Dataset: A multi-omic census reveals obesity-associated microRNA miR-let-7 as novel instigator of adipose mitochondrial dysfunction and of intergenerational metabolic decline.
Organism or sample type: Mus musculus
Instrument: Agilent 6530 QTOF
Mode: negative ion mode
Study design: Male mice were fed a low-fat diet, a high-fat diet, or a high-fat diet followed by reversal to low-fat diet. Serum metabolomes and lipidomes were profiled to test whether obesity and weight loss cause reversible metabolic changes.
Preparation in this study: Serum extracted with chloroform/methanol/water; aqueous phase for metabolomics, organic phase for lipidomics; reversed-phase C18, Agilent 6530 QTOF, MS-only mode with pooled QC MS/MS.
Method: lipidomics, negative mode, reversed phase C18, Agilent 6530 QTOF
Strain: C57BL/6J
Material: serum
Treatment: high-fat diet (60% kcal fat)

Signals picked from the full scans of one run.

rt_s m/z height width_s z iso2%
204 475.214 1.3e3 20 - -
205 671.452 1.9e3 6 - -
205 181.072 1.3e3 13 - -
205 365.265 1.7e3 8 - -
206 603.439 2.2e3 4 - -
206 321.005 1.1e3 5 - -
206 591.432 3.1e3 4 1 -
206 423.151 1.5e3 7 - -
206 369.301 1.3e3 13 - -
207 1003.526 1.9e3 7 - -
207 388.028 1.4e3 13 - -
207 553.276 1.3e3 4 - -
207 219.007 1.3e3 6 - -
207 553.360 1.2e3 11 - -
207 638.439 2.1e3 6 1 -
207 471.270 2.1e3 5 - -
207 415.306 1.5e3 61 - -
208 358.996 1.8e3 10 - -
208 456.995 1.5e3 20 - -
208 209.007 1.2e3 3 - -
209 284.269 1.6e3 4 - -
209 138.020 1.4e3 3 - -
209 203.031 1.1e3 5 - -
209 101.004 2.0e3 18 - -
209 221.008 1.4e3 6 - -
210 224.027 2.0e3 4 - -
210 233.030 1.3e3 11 - -
210 146.973 1.2e3 3 - -
210 365.262 1.6e3 6 - -
210 291.197 1.5e3 3 - -
210 407.314 1.2e3 5 - -
210 134.046 1.1e3 17 - -
210 225.006 2.2e3 6 - -
210 684.887 1.7e3 4 2 -
210 374.996 1.4e3 3 - -
211 267.233 1.6e3 36 - -
211 687.450 1.6e3 8 1 -
211 181.070 1.3e3 10 - -
212 703.442 1.2e3 10 1 -
213 202.034 1.1e3 15 - -
213 764.550 3.2e3 5 1 23
213 499.174 2.7e3 26 - -
214 639.407 1.3e3 5 - -
214 586.451 3.0e3 8 1 19
214 627.425 2.0e3 7 1 -
215 217.122 1.8e3 13 - -
215 978.523 2.2e3 8 1 -
215 305.215 1.6e3 4 - -
216 197.050 2.0e3 46 - -
216 956.978 1.2e3 30 - -
216 423.148 1.7e3 17 - -
217 388.033 1.2e3 5 - -
217 700.479 1.9e3 6 1 -
218 160.976 1.3e3 61 - -
218 219.007 1.1e3 11 - -
218 335.038 1.2e3 6 - -
218 171.101 1.1e3 7 - -
219 462.369 1.7e3 5 1 -
219 703.003 1.3e3 24 - -
219 461.362 1.2e3 21 - -
219 762.531 1.1e3 7 - -
219 422.140 1.8e3 24 - -
219 417.315 1.2e3 7 - -
220 225.010 1.5e3 2 - -
220 181.069 1.3e3 3 - -
220 357.281 2.0e3 7 1 -
220 423.311 1.6e3 6 1 -
220 340.126 1.4e3 26 - -
221 121.032 1.7e3 83 - -
221 335.035 1.2e3 12 - -
221 482.151 1.2e3 28 - -
221 311.169 1.4e3 24 - -
222 306.030 2.0e3 4 - -
223 693.279 2.8e3 5 - -
223 753.522 2.8e3 4 1 -
223 600.466 2.6e3 7 1 -
223 395.279 2.3e3 5 - -
223 835.527 2.0e3 5 - -
223 775.282 1.5e3 7 1 -
223 463.243 1.4e3 7 - -
223 358.998 1.4e3 32 - -
223 515.260 1.3e3 3 - -
223 375.179 1.3e3 22 - -
223 379.253 1.3e3 6 - -
223 381.240 2.6e3 7 - -
223 501.243 2.0e3 6 - -
223 677.434 1.8e3 7 - -
223 253.033 1.7e3 20 - -
223 433.252 1.6e3 7 - -
224 669.457 2.0e3 5 - -
224 305.219 2.0e3 13 - -
224 277.186 1.7e3 33 - -
224 851.268 1.5e3 6 - -
224 325.185 1.3e3 34 - -
224 612.466 1.1e3 6 - -
224 351.250 2.4e3 7 - -
224 769.265 1.7e3 7 - -
224 294.179 1.1e3 18 - -
225 155.001 1.7e3 11 - -
225 533.307 1.4e3 7 1 -
